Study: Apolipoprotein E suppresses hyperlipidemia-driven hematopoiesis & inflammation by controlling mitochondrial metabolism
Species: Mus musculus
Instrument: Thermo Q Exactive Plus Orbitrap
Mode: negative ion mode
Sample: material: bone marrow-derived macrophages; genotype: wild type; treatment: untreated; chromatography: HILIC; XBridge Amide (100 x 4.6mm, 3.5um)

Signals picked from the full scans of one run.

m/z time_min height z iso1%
276.978 8.10 4.3e5 - -
89.002 8.10 4.3e5 - -
98.025 8.10 4.0e5 - -
205.108 8.10 3.6e5 - -
187.061 8.10 3.4e5 - -
158.847 8.10 3.3e5 - -
176.962 8.10 3.2e5 - -
144.030 8.10 3.1e5 - -
161.843 8.10 3.0e5 - -
255.035 8.10 3.0e5 - -
89.018 8.10 2.9e5 - -
89.019 8.10 2.8e5 - -
119.947 8.10 2.7e5 - -
209.934 8.10 2.7e5 - -
330.920 8.10 2.5e5 - -
88.938 8.10 2.5e5 - -
186.018 8.10 2.2e5 - -
173.968 8.10 2.0e5 - -
319.242 8.10 2.0e5 - -
257.984 8.10 1.9e5 - -
114.020 8.10 1.9e5 - -
99.009 8.10 1.7e5 - -
254.939 8.10 1.7e5 - -
225.044 8.10 1.7e5 - -
252.065 8.10 1.6e5 - -
444.101 8.10 1.5e5 - -
241.085 8.10 1.4e5 - -
169.028 8.10 1.3e5 - -
277.074 8.10 1.3e5 - -
343.090 8.10 1.2e5 - -
271.083 8.10 1.2e5 - -
207.044 8.10 1.2e5 - -
235.083 8.10 1.1e5 - -
135.031 8.10 1.1e5 - -
77.016 8.10 9.6e4 - -
186.114 8.10 9.1e4 - -
156.931 8.10 9.1e4 - -
210.932 8.13 1.1e6 - -
257.820 8.13 1.1e6 - -
167.835 8.13 1.1e6 - -
255.822 8.13 1.0e6 - -
258.075 8.13 9.6e5 - -
168.914 8.13 7.3e5 - -
172.062 8.13 5.5e5 - -
243.088 8.13 4.7e5 - -
229.108 8.13 4.4e5 - -
196.073 8.13 4.3e5 - -
170.912 8.13 4.2e5 - -
74.025 8.13 4.2e5 - -
258.057 8.13 3.9e5 - -
154.934 8.13 3.8e5 - -
259.817 8.13 3.4e5 - -
259.155 8.13 3.3e5 - -
191.056 8.13 3.3e5 - -
260.072 8.13 3.1e5 - -
159.845 8.13 3.0e5 - -
177.077 8.13 2.9e5 - -
205.072 8.13 2.8e5 - -
185.023 8.13 2.5e5 - -
217.053 8.13 2.3e5 - -
186.077 8.13 1.8e5 - -
195.906 8.13 1.7e5 - -
174.077 8.13 1.5e5 - -
165.025 8.13 1.4e5 - -
211.931 8.13 1.3e5 - -
315.145 8.13 1.3e5 - -
138.020 8.13 1.3e5 - -
160.936 8.13 1.2e5 - -
121.944 8.13 1.0e5 - -
190.072 8.13 9.1e4 - -
273.171 8.13 9.1e4 - -
233.103 8.13 9.0e4 - -
184.062 8.13 8.6e4 - -
189.035 8.16 8.9e5 - -
156.031 8.16 5.1e5 - -
163.061 8.16 4.5e5 - -
102.020 8.16 4.5e5 - -
231.088 8.16 4.4e5 - -
145.087 8.16 4.0e5 - -
250.982 8.16 3.4e5 - -
188.057 8.16 3.2e5 - -
145.014 8.16 2.4e5 - -
194.956 8.16 2.3e5 - -
197.022 8.16 2.1e5 - -
154.869 8.16 1.9e5 - -
224.033 8.16 1.7e5 - -
196.038 8.16 1.4e5 - -
126.056 8.16 1.3e5 - -
199.098 8.16 1.3e5 - -
299.867 8.16 1.2e5 - -
152.884 8.16 1.2e5 - -
151.874 8.16 1.2e5 - -
152.996 8.16 1.0e5 - -
85.005 8.16 9.7e4 - -
199.061 8.16 9.0e4 - -
190.949 8.16 8.4e4 - -
201.088 8.16 7.8e4 - -
201.113 8.19 9.8e5 - -
175.061 8.19 9.7e5 - -
103.040 8.19 8.6e5 - -
